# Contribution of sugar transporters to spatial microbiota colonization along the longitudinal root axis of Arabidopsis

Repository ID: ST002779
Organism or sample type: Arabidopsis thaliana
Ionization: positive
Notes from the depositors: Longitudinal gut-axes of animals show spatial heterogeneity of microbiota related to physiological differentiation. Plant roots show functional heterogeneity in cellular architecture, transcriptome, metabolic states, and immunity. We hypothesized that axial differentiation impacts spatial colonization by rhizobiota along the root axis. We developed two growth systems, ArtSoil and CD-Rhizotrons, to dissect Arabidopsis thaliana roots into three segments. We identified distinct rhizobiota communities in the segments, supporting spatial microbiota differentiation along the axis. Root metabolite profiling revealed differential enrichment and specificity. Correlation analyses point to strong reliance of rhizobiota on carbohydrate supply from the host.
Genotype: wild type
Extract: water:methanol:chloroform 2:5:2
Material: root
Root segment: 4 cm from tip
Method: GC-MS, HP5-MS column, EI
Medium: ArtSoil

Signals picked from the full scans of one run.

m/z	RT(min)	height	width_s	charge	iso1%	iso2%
131.035	17.17	9.3e3	3	-	-	-
458.973	17.17	9.0e3	2	-	-	-
339.039	17.17	8.4e3	2	-	-	-
279.071	17.17	8.2e3	2	-	-	-
359.063	17.17	6.8e3	1	-	-	-
131.067	17.17	5.2e3	2	-	-	-
518.942	17.17	5.0e3	2	1	48	51
225.047	17.17	4.5e3	2	-	-	-
473.021	17.17	3.7e3	2	1	50	-
340.039	17.17	3.5e3	1	-	-	-
371.119	17.17	3.2e3	2	-	-	-
250.988	17.17	2.7e3	1	-	-	-
149.056	17.17	2.2e4	2	-	-	-
324.989	17.17	2.0e4	1	1	32	-
208.033	17.17	1.3e4	2	-	-	-
534.971	17.17	1.3e4	1	1	52	40
369.120	17.17	1.2e4	2	-	-	-
265.025	17.17	1.2e4	2	-	-	-
433.084	17.17	1.2e4	2	1	26	-
475.005	17.17	1.2e4	2	1	43	31
460.955	17.17	1.2e4	2	1	45	33
489.054	17.17	1.1e4	1	1	45	34
209.029	17.17	9.0e3	2	1	15	-
205.055	17.17	8.7e3	2	-	-	-
651.142	17.17	7.4e3	2	1	61	53
413.056	17.17	6.6e3	2	1	45	-
577.124	17.17	6.4e3	2	1	58	47
133.047	17.17	6.3e3	2	-	-	-
248.989	17.17	6.0e3	1	-	-	-
370.122	17.17	5.3e3	1	-	-	-
145.086	17.17	5.0e3	2	-	-	-
384.964	17.17	4.8e3	2	-	-	-
459.973	17.17	4.6e3	2	-	-	-
299.068	17.17	3.5e3	2	-	-	-
592.959	17.17	3.3e3	1	1	56	51
563.074	17.17	3.2e3	1	1	59	48
117.029	17.17	3.0e3	2	-	-	-
280.075	17.17	3.0e3	2	-	-	-
532.992	17.17	2.9e3	2	1	56	-
434.081	17.17	2.7e3	2	-	-	-
353.090	17.17	2.4e3	1	-	-	-
266.025	17.17	4.0e3	2	-	-	-
217.095	17.17	3.5e3	1	-	-	-
323.008	17.17	3.3e3	2	1	37	-
204.098	17.18	2.7e3	3	-	-	-
217.089	17.20	2.7e3	2	-	-	-
218.101	17.26	2.7e3	3	-	-	-
217.091	17.32	2.7e3	1	-	-	-
78.026	17.33	4.6e3	24	-	-	-
217.096	17.36	3.6e3	3	1	25	-
204.099	17.40	2.5e3	4	-	-	-
217.096	17.47	5.6e3	2	-	-	-
291.123	17.49	3.4e3	3	-	-	-
217.101	17.49	7.4e3	4	1	23	-
319.155	17.49	5.7e3	3	1	35	15
133.063	17.50	3.8e3	2	-	-	-
205.104	17.50	3.3e3	3	-	-	-
290.122	17.50	1.3e4	2	-	-	-
131.084	17.53	2.7e3	2	-	-	-
355.068	17.58	2.8e3	2	-	-	-
221.083	17.58	1.5e4	2	1	23	15
281.049	17.58	7.7e3	2	1	28	18
295.101	17.58	7.6e3	2	-	-	-
369.119	17.58	6.0e3	2	1	40	29
296.101	17.58	2.7e3	2	-	-	-
217.097	17.59	5.0e3	4	-	-	-
245.102	17.60	3.0e3	2	-	-	-
217.093	17.66	3.8e3	2	-	-	-
355.339	17.67	3.7e3	2	1	28	9
281.052	17.67	2.5e3	4	-	-	-
204.099	17.68	6.1e3	4	-	-	-
133.015	17.70	2.5e3	4	-	-	-
315.102	17.70	1.8e4	2	1	26	15
217.103	17.70	9.5e3	2	-	-	-
218.107	17.70	3.0e3	2	-	-	-
459.161	17.70	2.6e3	2	1	45	29
129.037	17.71	3.0e3	3	-	-	-
299.071	17.71	1.2e4	3	1	26	14
357.113	17.71	3.4e3	2	1	30	-
387.140	17.71	1.0e4	2	1	36	24
129.068	17.71	2.7e3	2	-	-	-
72.044	17.77	7.2e3	3	-	-	-
204.099	17.79	5.7e3	3	-	-	-
131.036	17.79	5.6e3	16	-	-	-
103.056	17.79	2.7e3	3	-	-	-
217.104	17.79	1.6e4	2	1	24	11
129.070	17.79	6.5e3	2	-	-	-
191.091	17.79	5.1e3	2	-	-	-
89.041	17.79	3.5e3	2	-	-	-
101.041	17.79	3.3e3	2	-	-	-
189.076	17.79	3.0e3	2	1	21	-
105.071	17.79	2.8e3	2	-	-	-
315.101	17.80	1.5e4	2	1	31	16
357.112	17.80	1.2e4	2	1	30	14
247.118	17.80	1.0e4	2	1	22	10
471.161	17.80	8.0e3	2	1	34	23
160.078	17.80	7.8e3	2	-	-	-
129.036	17.80	6.6e3	2	-	-	-
133.014	17.80	4.6e3	3	-	-	-
314.095	17.80	4.3e3	2	-	-	-
133.048	17.80	4.0e3	3	-	-	-
472.160	17.80	3.6e3	2	1	50	-
161.085	17.80	3.3e3	2	1	20	-
211.000	17.80	3.0e3	2	-	-	-
157.067	17.80	4.4e3	1	-	-	-
130.068	17.80	3.5e3	2	-	-	-
69.069	17.89	3.0e3	3	-	-	-
129.086	17.89	3.0e3	1	-	-	-
87.044	17.89	2.4e3	1	-	-	-
285.278	17.89	5.7e3	2	1	23	-
217.092	17.89	4.2e3	2	-	-	-
61.026	17.89	3.1e3	1	-	-	-
315.101	17.92	3.8e3	3	1	29	17
387.140	17.93	1.2e4	2	1	30	19
299.070	17.93	8.6e3	2	-	-	-
217.098	17.93	4.6e3	3	-	-	-
357.111	17.93	2.6e3	2	1	29	20
129.056	17.99	3.8e3	2	-	-	-
217.102	18.06	1.0e4	2	1	25	-
204.099	18.06	6.6e3	2	-	-	-
292.132	18.06	4.4e3	1	-	-	-
375.145	18.06	2.7e3	2	1	31	-
305.138	18.06	3.3e3	2	-	-	-
129.069	18.06	2.6e3	2	-	-	-
375.143	18.06	2.5e3	2	-	-	-
127.024	18.08	2.6e3	66	-	-	-
131.067	18.12	5.6e3	3	-	-	-
369.118	18.12	2.2e4	2	1	38	23
324.986	18.12	2.2e4	2	1	31	-
399.004	18.12	1.5e4	2	1	37	-
265.023	18.12	1.5e4	2	-	-	-
475.001	18.12	1.5e4	2	1	44	33
460.953	18.12	1.5e4	2	1	41	29
279.069	18.12	1.1e4	2	1	32	-
458.970	18.12	1.0e4	2	1	45	-
205.052	18.12	1.0e4	2	-	-	-
489.055	18.12	9.6e3	2	1	44	31
534.970	18.12	9.6e3	2	1	48	40
339.037	18.12	9.5e3	2	-	-	-
131.034	18.12	9.0e3	3	1	17	-
325.986	18.12	7.9e3	2	-	-	-
133.046	18.12	7.6e3	2	-	-	-
413.053	18.12	6.5e3	2	1	44	-
299.064	18.12	6.3e3	1	-	-	-
359.062	18.12	6.0e3	2	-	-	-
191.027	18.12	6.0e3	1	-	-	-
145.085	18.12	5.9e3	2	-	-	-
487.072	18.12	5.7e3	2	1	49	-
225.045	18.12	5.4e3	2	1	20	-
532.987	18.12	5.2e3	2	1	54	-
384.962	18.12	5.2e3	2	-	-	-
594.937	18.12	4.8e3	2	-	-	-
725.157	18.12	4.3e3	2	-	-	-
224.081	18.12	4.0e3	1	-	-	-
563.070	18.12	3.8e3	2	1	57	39
340.037	18.12	3.8e3	2	-	-	-
323.005	18.12	3.7e3	2	1	36	-
518.945	18.12	3.5e3	2	1	53	-
285.041	18.12	3.5e3	2	-	-	-
150.054	18.12	3.5e3	2	-	-	-
651.137	18.12	3.4e3	1	1	62	48
726.158	18.12	3.3e3	2	-	-	-
382.973	18.12	3.2e3	2	1	42	-
353.087	18.12	3.2e3	1	1	33	-
129.055	18.12	3.1e3	3	-	-	-
577.120	18.12	3.1e3	2	-	-	-
727.156	18.12	2.9e3	2	1	58	30
595.934	18.12	2.8e3	2	-	-	-
592.952	18.12	2.8e3	2	-	-	-
250.985	18.12	2.7e3	2	-	-	-
608.985	18.12	2.7e3	2	1	63	40
206.054	18.12	2.6e3	1	-	-	-
283.192	18.12	2.6e3	1	-	-	-
345.012	18.12	2.5e3	1	-	-	-
433.184	18.12	2.4e3	2	-	-	-
217.104	18.12	2.2e4	2	1	25	17
331.154	18.12	1.9e4	2	1	36	19
205.098	18.12	8.4e3	2	-	-	-
259.116	18.12	7.7e3	2	-	-	-
319.154	18.12	6.1e3	2	-	-	-
248.988	18.12	5.5e3	2	-	-	-
421.203	18.12	5.4e3	2	1	44	21
307.153	18.12	5.1e3	2	1	34	18
117.030	18.12	5.0e3	1	-	-	-
103.056	18.12	4.9e3	2	-	-	-
262.126	18.12	4.2e3	2	-	-	-
266.023	18.12	4.0e3	2	-	-	-
473.021	18.12	3.2e3	2	-	-	-
518.941	18.12	2.6e3	1	-	-	-
89.041	18.12	2.5e3	2	-	-	-
549.018	18.12	2.5e3	2	1	54	43
191.090	18.13	1.9e4	2	1	22	11
305.140	18.13	5.2e3	2	-	-	-
189.074	18.13	3.1e3	2	-	-	-
169.067	18.13	3.1e3	2	-	-	-
97.028	18.13	2.5e3	2	-	-	-
204.098	18.13	1.0e4	3	-	-	-
91.054	18.13	4.6e3	2	-	-	-
299.070	18.15	4.2e3	2	-	-	-
387.141	18.16	3.2e3	2	1	36	39
